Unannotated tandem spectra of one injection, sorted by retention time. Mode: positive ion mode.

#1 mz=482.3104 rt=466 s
69.072 14
139.109 11
171.097 16
223.064 37
225.045 14
227.105 10
292.228 10
299.062 28
300.056 17
329.247 14
367.169 14
375.165 11
407.188 11
455.239 14
479.304 23
479.343 15
482.311 100

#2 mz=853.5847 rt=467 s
851.550 5
853.587 100

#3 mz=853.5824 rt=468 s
715.326 5
851.554 7
853.585 100

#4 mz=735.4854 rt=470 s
556.859 5
735.488 100

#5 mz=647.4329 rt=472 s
451.214 5
534.340 4
589.452 4
609.417 4
645.394 4
647.433 100

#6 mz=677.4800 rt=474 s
233.125 1
367.200 1
373.205 2
433.286 1
598.926 2
621.289 1
677.482 100

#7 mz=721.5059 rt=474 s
373.215 28
374.211 9
718.440 4
721.506 100

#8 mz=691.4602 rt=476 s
191.179 5
255.123 5
295.224 4
367.193 18
373.211 8
651.419 4
689.476 6
689.506 9
691.460 100

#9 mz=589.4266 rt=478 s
147.119 5
241.206 4
293.223 4
343.160 6
369.277 5
466.231 5
467.240 8
554.382 4
554.883 5
587.365 6
587.420 11
589.430 100

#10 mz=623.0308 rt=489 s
206.967 5
289.942 6
331.953 9
351.960 9
393.969 17
395.964 5
413.978 10
415.974 11
455.988 21
457.981 8
475.992 20
477.988 36
540.007 84
541.015 9
558.015 34
559.022 4
623.033 100

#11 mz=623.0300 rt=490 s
274.930 4
331.950 9
351.962 5
353.953 5
393.968 21
395.968 8
413.977 7
415.971 15
455.985 14
457.980 8
475.993 13
477.989 31
478.986 4
540.006 90
541.013 8
558.016 35
559.020 6
623.032 100

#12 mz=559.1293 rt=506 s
80.944 2
121.096 2
223.060 6
224.060 2
225.057 3
266.990 2
281.062 2
281.173 2
282.052 2
285.008 6
285.222 2
287.008 5
289.001 2
299.064 3
301.057 2
301.220 2
302.069 2
311.149 2
357.068 2
557.390 2
559.130 100

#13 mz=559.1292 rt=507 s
95.081 3
119.085 5
158.963 3
201.159 5
223.061 6
225.055 4
227.039 9
282.046 4
287.015 5
300.061 6
301.063 4
357.062 5
359.072 4
559.132 100

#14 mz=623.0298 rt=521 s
290.925 5
331.953 10
351.961 6
354.937 4
393.967 14
413.977 12
415.972 13
455.987 13
475.996 20
477.991 38
540.006 86
541.005 7
558.018 29
623.032 100

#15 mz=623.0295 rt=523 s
290.925 4
311.941 5
329.956 4
331.952 8
351.951 5
353.955 4
373.964 3
393.973 10
413.974 6
415.969 4
416.955 4
455.990 13
457.978 4
475.990 18
477.989 30
540.004 71
541.004 6
558.017 31
623.032 100

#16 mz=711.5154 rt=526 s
337.240 16
709.172 5
709.516 5
711.521 100

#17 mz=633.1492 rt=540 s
73.045 2
109.102 2
147.062 1
173.006 1
201.112 1
207.031 2
225.040 1
226.060 1
227.038 2
281.052 2
299.065 2
301.058 2
343.022 1
355.066 5
356.074 1
357.067 7
359.026 2
598.400 1
629.476 4
630.480 8
631.386 1
631.478 3
633.150 100

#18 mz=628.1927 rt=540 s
73.045 8
80.947 5
149.043 10
167.054 4
223.064 30
224.065 13
225.045 12
227.037 8
266.998 13
268.001 5
281.050 12
285.006 12
286.011 14
287.005 6
297.083 7
299.059 33
300.062 5
341.020 9
355.068 100
356.069 28
357.066 22
359.029 18
371.096 12
372.098 6
373.099 6
430.086 11
598.905 4
625.465 5

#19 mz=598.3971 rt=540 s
97.100 5
238.949 7
356.073 7
595.433 22
596.437 9
598.399 100

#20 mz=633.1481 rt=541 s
73.046 1
91.056 1
149.042 1
158.996 1
223.062 1
224.062 2
225.068 1
267.998 1
281.051 2
282.053 1
283.062 1
287.008 1
299.063 1
301.052 2
302.059 1
333.119 2
350.245 1
355.069 1
356.069 2
357.067 4
358.062 1
361.031 2
375.081 1
430.088 1
629.471 4
630.478 4
631.482 3
633.150 100

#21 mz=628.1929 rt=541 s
73.047 5
207.132 5
223.061 31
224.060 9
225.054 16
226.045 6
267.000 14
268.994 5
281.050 16
285.007 21
286.004 15
297.082 10
298.077 7
299.060 31
300.053 8
301.058 5
303.017 6
341.022 8
355.070 100
356.073 20
357.066 23
358.068 9
359.029 26
371.098 14
372.100 7
415.050 5
429.088 11
625.443 9

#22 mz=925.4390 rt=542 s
268.125 3
925.443 100

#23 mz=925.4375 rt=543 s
198.078 3
837.388 2
922.016 3
925.444 100

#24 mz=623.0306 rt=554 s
331.952 12
351.959 7
393.970 13
395.962 5
413.982 13
415.970 15
455.985 15
457.981 4
475.994 17
477.989 31
540.006 100
541.012 10
558.015 29
623.031 98

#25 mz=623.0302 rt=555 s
289.947 4
331.952 10
351.962 6
391.974 5
393.969 20
413.978 6
415.975 5
455.987 17
457.975 5
475.994 15
477.989 33
478.986 8
540.006 94
541.007 14
558.017 24
623.034 100

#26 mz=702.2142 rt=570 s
73.044 13
147.061 12
207.035 11
211.094 10
223.062 50
266.997 10
281.048 13
282.061 12
285.010 30
299.062 52
341.010 14
355.068 100
356.077 50
357.069 18
359.038 35
360.032 16
371.105 30
372.097 14
373.099 16
415.044 13
429.093 24

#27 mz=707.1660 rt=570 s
133.972 1
151.041 1
184.888 1
223.064 2
224.063 1
225.044 1
226.045 1
267.997 1
281.052 1
286.005 1
299.067 1
300.062 1
302.062 1
342.008 1
343.009 1
355.070 4
356.067 4
357.068 6
358.064 1
359.032 1
361.031 2
367.171 1
373.095 1
417.047 1
430.088 2
431.083 1
705.471 1
707.168 100

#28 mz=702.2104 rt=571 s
73.045 10
149.045 8
167.052 7
221.080 7
223.065 32
224.064 13
225.042 21
281.049 16
282.050 10
285.010 15
286.013 9
297.082 19
299.062 32
300.062 9
301.064 8
341.016 8
342.018 10
355.069 100
356.069 20
357.067 24
359.027 33
360.025 11
371.105 26
372.101 15
429.086 28
430.091 14
431.082 9
445.121 12

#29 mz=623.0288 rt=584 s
284.810 4
289.946 6
331.950 9
351.964 4
373.957 4
393.971 18
413.976 9
415.974 14
455.987 23
457.985 5
475.996 21
477.987 36
494.001 5
540.007 97
541.012 10
558.015 23
559.012 4
623.033 100

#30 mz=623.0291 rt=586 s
269.938 5
284.813 4
331.952 6
351.961 5
353.955 5
393.968 21
413.979 10
415.972 8
455.984 13
457.981 5
475.997 17
477.988 32
540.004 80
541.008 8
558.012 25
602.025 4
623.032 100

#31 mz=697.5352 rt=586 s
190.902 6
211.093 4
323.256 13
342.773 3
360.333 4
400.730 4
697.539 100

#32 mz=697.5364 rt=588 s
80.952 2
116.074 1
123.079 1
190.901 2
198.873 2
265.101 1
283.120 1
323.258 11
324.260 3
342.766 2
344.768 2
397.270 2
697.539 100

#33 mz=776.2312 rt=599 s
73.046 11
149.041 8
223.063 26
224.064 6
225.042 10
267.000 6
281.048 30
282.055 8
285.007 20
297.082 21
299.061 36
300.062 11
341.016 11
355.069 100
356.070 47
357.067 20
359.025 23
361.028 10
371.100 49
372.098 27
373.097 15
374.105 5
429.089 29
430.092 17
431.082 11
445.117 21
446.124 8
503.111 6

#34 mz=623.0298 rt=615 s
125.989 5
331.953 6
333.947 5
351.952 5
393.972 17
413.978 10
415.972 14
455.986 19
457.980 7
475.993 20
477.990 44
494.011 5
540.005 100
541.006 12
558.017 25
559.020 5
623.033 94

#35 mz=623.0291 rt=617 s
125.986 4
289.939 5
331.952 7
352.945 4
353.955 6
393.969 10
413.975 13
415.972 10
455.987 14
457.980 6
475.990 14
477.991 26
540.006 79
541.011 12
558.016 29
623.032 100

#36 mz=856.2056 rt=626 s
225.060 8
281.051 7
285.007 8
287.004 6
297.084 9
299.055 9
300.066 7
301.057 8
355.067 56
356.069 43
357.066 50
358.068 23
359.022 6
359.064 7
360.030 12
361.024 6
371.101 41
372.100 20
373.101 35
374.102 10
429.087 11
430.091 12
431.086 16
432.096 6
445.127 9
446.121 6
447.114 10
856.208 100

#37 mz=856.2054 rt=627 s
223.061 26
224.062 22
225.058 13
283.046 13
299.062 32
300.065 10
301.059 15
342.020 12
355.069 59
356.071 62
357.069 49
358.070 12
359.032 24
361.025 8
371.102 49
372.102 26
373.100 49
374.100 14
375.093 7
376.099 7
429.085 14
430.089 22
431.084 16
432.083 15
447.120 14
505.102 8
852.597 7
856.207 100

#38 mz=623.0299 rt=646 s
64.974 7
123.041 6
125.992 4
137.055 5
164.923 4
181.084 4
184.885 4
221.079 4
223.100 7
237.107 5
285.954 5
309.951 5
331.957 5
373.964 6
393.967 21
411.987 5
413.978 7
415.974 6
455.992 14
475.990 19
477.989 21
478.971 5
540.005 64
541.012 15
558.018 38
559.019 4
620.385 5
623.030 100

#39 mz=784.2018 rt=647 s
64.976 10
80.947 6
99.080 8
124.084 13
157.121 5
186.124 7
195.102 5
253.138 5
283.113 6
295.148 7
311.153 7
325.152 5
361.162 5
371.102 6
381.152 5
409.264 10
438.289 10
467.311 9
481.256 7
608.404 5
663.457 8
781.188 23
781.397 10
781.490 5
782.193 26
782.395 6
782.537 6
784.203 100

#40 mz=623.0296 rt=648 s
123.042 5
137.055 6
175.034 5
181.081 5
269.945 5
276.977 5
289.943 11
292.921 6
293.164 5
311.946 8
329.963 5
331.952 9
352.938 5
373.963 9
393.968 19
395.968 8
413.981 16
415.980 11
455.985 20
457.975 5
475.997 12
477.987 30
478.990 11
540.006 100
541.000 5
558.018 23
621.303 5
623.034 89

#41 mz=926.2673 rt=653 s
223.064 6
224.063 11
239.094 6
281.053 11
282.055 6
297.080 16
299.060 26
300.069 7
341.019 7
355.068 89
356.069 25
357.072 16
358.064 7
359.032 18
359.067 7
371.101 100
372.099 36
373.088 12
374.105 8
399.199 8
429.089 48
430.085 21
431.087 14
445.120 46
446.116 7
447.111 9
450.128 5
503.118 6

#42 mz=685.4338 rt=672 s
64.977 1
216.927 1
226.954 1
402.865 1
519.247 1
538.227 1
618.338 1
682.128 1
682.751 1
683.421 1
685.436 100

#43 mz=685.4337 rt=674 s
685.287 1
685.437 100

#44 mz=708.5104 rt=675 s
64.979 5
123.038 4
158.958 5
177.086 5
187.037 4
209.082 4
226.947 8
237.105 4
337.119 5
387.023 4
437.255 4
495.269 44
496.268 12
551.326 62
552.331 26
553.329 7
607.391 100
608.391 27
609.407 8
647.080 4
663.454 88
664.455 30
665.459 14

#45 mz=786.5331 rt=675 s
115.962 5
122.096 29
123.098 4
124.085 100
125.084 4
195.063 3
201.984 4
216.919 3
226.954 4
362.923 3
442.734 3
495.270 8
551.330 9
552.329 10
607.393 16
608.392 10
609.395 6
663.453 30
664.455 7
665.456 3
783.545 12
783.875 17
784.207 18
784.549 5
786.535 4

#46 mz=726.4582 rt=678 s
685.437 100
686.438 44
687.445 10

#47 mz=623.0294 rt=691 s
80.943 11
90.976 14
158.965 21
216.923 36
226.951 58
250.980 12
259.174 11
265.104 12
287.947 11
355.033 13
362.920 16
393.973 39
415.974 28
475.992 30
477.994 24
540.005 100
559.036 12
619.437 14
620.399 17
623.032 71

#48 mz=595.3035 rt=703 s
64.976 29
80.945 12
90.975 94
104.991 13
123.041 13
132.986 19
156.987 14
158.962 96
163.070 13
184.979 15
193.082 18
195.097 19
209.078 13
216.923 17
226.951 100
237.108 16
249.107 13
252.877 13
267.118 13
295.150 15
309.328 23
310.309 78
311.313 27
323.150 17
327.335 29
593.325 14
593.367 13
595.304 33

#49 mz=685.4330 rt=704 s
107.964 3
181.081 3
184.977 2
195.095 2
216.920 3
217.065 2
226.954 10
233.069 2
251.130 2
289.139 2
411.176 2
646.965 2
683.639 2
685.438 100

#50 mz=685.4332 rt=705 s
90.973 2
158.963 3
226.945 3
305.211 2
313.069 2
411.163 2
685.436 100

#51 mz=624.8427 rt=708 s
218.919 3
226.951 12
237.107 2
491.230 2
622.029 100
623.035 14
623.315 5

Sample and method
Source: Homo sapiens
MS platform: maXis
Preparation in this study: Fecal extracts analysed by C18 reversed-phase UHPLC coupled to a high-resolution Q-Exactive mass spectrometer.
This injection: clinical group: ulcerative colitis; material: feces
Title: IBD Severity Part 2 Human Samples
